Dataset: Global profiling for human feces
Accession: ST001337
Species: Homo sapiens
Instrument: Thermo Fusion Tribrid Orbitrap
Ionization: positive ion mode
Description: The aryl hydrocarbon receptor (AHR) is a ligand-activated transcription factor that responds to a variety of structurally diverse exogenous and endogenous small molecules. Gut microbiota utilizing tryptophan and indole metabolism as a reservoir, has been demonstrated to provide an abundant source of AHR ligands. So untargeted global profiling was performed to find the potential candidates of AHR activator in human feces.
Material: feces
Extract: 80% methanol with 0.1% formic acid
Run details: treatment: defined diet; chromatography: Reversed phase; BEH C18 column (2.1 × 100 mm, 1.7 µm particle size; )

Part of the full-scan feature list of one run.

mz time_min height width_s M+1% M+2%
415.995 4.85 1.3e5 6 - -
219.985 4.85 1.3e5 8 - -
388.187 4.85 1.2e5 15 - -
376.139 4.85 1.2e5 8 - -
299.139 4.85 1.1e5 7 - -
349.187 4.85 9.7e4 5 - -
240.087 4.85 8.8e4 11 - -
302.139 4.85 8.4e4 14 - -
307.013 4.85 7.5e4 5 - -
155.107 4.85 7.4e4 21 - -
228.102 4.87 1.2e6 6 13 -
217.988 4.87 3.6e5 11 - -
370.234 4.87 1.9e5 6 - -
370.259 4.87 1.8e5 5 - -
248.165 4.87 1.7e5 6 - -
313.679 4.87 1.7e5 9 - -
232.154 4.87 1.1e5 5 - -
283.129 4.87 9.1e4 43 - -
253.107 4.87 8.6e4 45 - -
302.102 4.87 8.5e4 27 - -
235.133 4.87 8.5e4 35 - -
330.133 4.87 8.3e4 19 - -
300.134 4.89 2.3e5 6 - -
177.091 4.89 1.2e5 19 - -
197.117 4.89 8.7e4 21 - -
253.143 4.89 7.8e4 8 - -
303.086 4.89 7.0e4 5 - -
285.076 4.91 4.0e5 5 - -
323.124 4.91 3.5e5 5 - -
219.138 4.91 2.1e5 7 - -
225.149 4.91 2.0e5 7 - -
189.091 4.91 2.0e5 7 - -
283.154 4.91 2.0e5 3 - -
265.143 4.91 1.9e5 6 - -
207.138 4.91 1.6e5 8 - -
319.165 4.91 1.5e5 9 - -
161.133 4.91 1.4e5 5 - -
223.097 4.91 1.3e5 117 - -
203.143 4.91 1.3e5 5 - -
159.117 4.91 1.3e5 8 - -
221.154 4.91 1.2e5 13 - -
271.144 4.91 1.2e5 9 - -
232.133 4.91 1.2e5 7 - -
332.218 4.91 1.2e5 9 - -
314.139 4.91 1.1e5 22 - -
328.223 4.91 1.1e5 5 - -
393.167 4.91 1.1e5 5 - -
350.207 4.91 9.7e4 18 - -
277.118 4.91 9.7e4 39 - -
203.082 4.91 9.2e4 6 - -
324.144 4.91 9.2e4 8 - -
295.118 4.91 8.7e4 59 - -
352.139 4.91 8.1e4 13 - -
298.129 4.91 7.8e4 7 - -
352.187 4.91 7.8e4 11 - -
247.097 4.91 7.1e4 23 - -
388.254 4.93 4.9e5 4 - -
221.081 4.93 4.3e5 7 - -
371.228 4.93 3.3e5 4 - -
351.191 4.93 2.7e5 5 - -
325.176 4.93 2.0e5 11 - -
301.212 4.93 1.8e5 5 - -
267.123 4.93 8.8e4 19 - -
249.112 4.93 7.6e4 21 - -
237.112 4.93 6.9e4 16 - -
128.050 4.94 4.9e5 5 - -
118.065 4.94 4.5e5 7 - -
214.048 4.94 2.8e5 6 - -
266.175 4.94 2.4e5 6 - -
240.123 4.94 2.4e5 6 - -
136.023 4.94 2.3e5 6 - -
251.103 4.94 1.8e5 8 - -
333.144 4.94 1.2e5 15 - -
132.045 4.94 1.0e5 5 - -
219.065 4.94 7.1e4 6 - -
308.149 4.96 8.9e4 15 - -
165.102 4.96 8.8e4 186 - -
141.102 4.96 8.5e4 212 - -
240.087 4.96 7.7e4 9 - -
245.186 4.98 1.0e6 7 13 -
231.113 4.98 9.2e5 7 14 -
368.149 4.98 3.5e5 6 - -
263.139 4.98 3.2e5 8 - -
307.202 4.98 2.8e5 8 - -
293.186 4.98 2.8e5 7 - -
158.097 4.98 2.6e5 7 - -
321.181 4.98 2.2e5 16 - -
214.086 4.98 1.9e5 7 - -
376.223 4.98 1.7e5 10 - -
302.150 4.98 1.5e5 9 - -
322.176 4.98 1.5e5 15 - -
223.108 4.98 1.3e5 18 - -
305.150 5.00 8.2e5 6 14 -
239.118 5.00 5.0e5 8 - -
287.139 5.00 2.5e5 6 - -
144.081 5.00 2.5e5 9 - -
160.076 5.00 1.7e5 7 - -
208.133 5.00 1.3e5 8 - -
307.129 5.00 1.2e5 18 - -
185.117 5.00 1.1e5 12 - -
187.097 5.00 9.5e4 7 - -
243.134 5.00 9.4e4 8 - -
254.048 5.02 1.2e6 5 - -
414.224 5.02 1.0e5 6 - -
222.076 5.02 9.1e4 18 - -
285.145 5.02 8.1e4 23 - -
347.124 5.04 1.1e6 6 20 -
349.187 5.04 2.9e5 5 - -
335.124 5.04 2.8e5 7 - -
164.144 5.04 1.0e5 6 - -
120.045 5.04 7.9e4 5 - -
280.154 5.04 7.8e4 7 - -
279.170 5.06 1.4e6 6 19 -
303.228 5.06 3.6e5 6 - -
302.196 5.06 3.0e5 6 - -
321.144 5.06 2.2e5 7 - -
279.134 5.06 2.1e5 8 - -
358.140 5.06 1.7e5 5 - -
337.212 5.06 1.6e5 6 - -
346.128 5.06 1.5e5 12 - -
342.239 5.06 1.5e5 8 - -
310.165 5.06 1.5e5 6 - -
241.155 5.06 1.2e5 10 - -
436.208 5.06 1.1e5 7 - -
253.155 5.06 1.0e5 17 - -
323.197 5.06 7.7e4 5 - -
129.074 5.06 7.2e4 254 - -
205.170 5.08 7.8e5 7 15 -
193.122 5.08 4.6e5 6 - -
339.191 5.08 2.6e5 8 - -
316.684 5.08 2.2e5 15 44 -
272.092 5.08 2.1e5 10 - -
244.097 5.08 1.3e5 6 - -
243.113 5.08 1.2e5 5 - -
258.134 5.08 1.0e5 23 - -
274.663 5.08 8.1e4 12 - -
244.118 5.12 2.6e5 9 - -
327.170 5.12 1.4e5 6 - -
479.122 5.12 9.7e4 5 - -
297.112 5.12 8.4e4 6 - -
129.055 5.14 5.3e5 176 - -
472.276 5.14 3.4e5 6 - -
180.982 5.14 1.6e5 6 - -
347.113 5.14 1.6e5 6 - -
218.987 5.14 1.4e5 7 - -
258.113 5.14 1.4e5 8 - -
183.092 5.14 1.3e5 6 - -
239.500 5.14 1.1e5 6 - -
182.979 5.14 1.1e5 6 - -
145.005 5.14 9.8e4 5 - -
106.065 5.14 8.2e4 11 - -
366.203 5.14 7.8e4 7 - -
208.097 5.16 1.2e6 6 - -
455.249 5.16 3.6e5 6 - -
207.065 5.16 3.0e5 7 - -
315.086 5.16 2.9e5 6 - -
223.144 5.16 2.9e5 7 - -
217.988 5.16 1.7e5 8 - -
477.231 5.16 1.6e5 6 - -
293.102 5.16 1.5e5 29 - -
202.086 5.16 1.5e5 9 - -
238.501 5.16 1.1e5 7 - -
249.076 5.16 8.3e4 11 - -
219.985 5.16 7.7e4 5 - -
355.186 5.16 7.7e4 8 - -
155.126 5.16 7.1e4 199 - -
361.139 5.16 7.0e4 7 - -
226.107 5.18 1.0e6 5 - -
180.102 5.18 9.6e5 7 12 -
125.096 5.18 6.7e5 6 - -
153.091 5.18 5.7e5 6 - -
313.155 5.18 5.2e5 7 18 -
198.113 5.18 3.5e5 8 - -
257.081 5.18 2.0e5 6 - -
336.228 5.18 1.2e5 15 - -
225.149 5.18 9.2e4 8 - -
272.128 5.18 7.7e4 5 - -
207.138 5.18 7.0e4 10 - -
214.144 5.20 1.4e6 6 13 -
232.154 5.20 1.1e6 6 - -
153.055 5.20 3.2e5 12 - -
315.134 5.20 1.5e5 8 - -
241.118 5.20 7.7e4 39 - -
297.192 5.22 2.5e5 6 - -
282.170 5.22 1.7e5 5 - -
278.142 5.22 1.4e5 6 - -
325.155 5.22 1.1e5 7 - -
188.034 5.22 7.9e4 6 - -
261.160 5.22 7.5e4 7 - -
287.233 5.24 2.9e5 6 - -
199.097 5.24 1.9e5 13 - -
245.186 5.24 1.2e5 5 - -
323.160 5.26 4.3e5 5 - -
174.055 5.26 3.3e5 8 - -
123.117 5.26 2.9e5 9 - -
447.213 5.26 2.4e5 6 - -
327.203 5.26 2.3e5 6 - -
169.122 5.26 1.4e5 15 - -
382.209 5.26 9.2e4 5 - -
111.969 5.26 8.6e4 113 - -
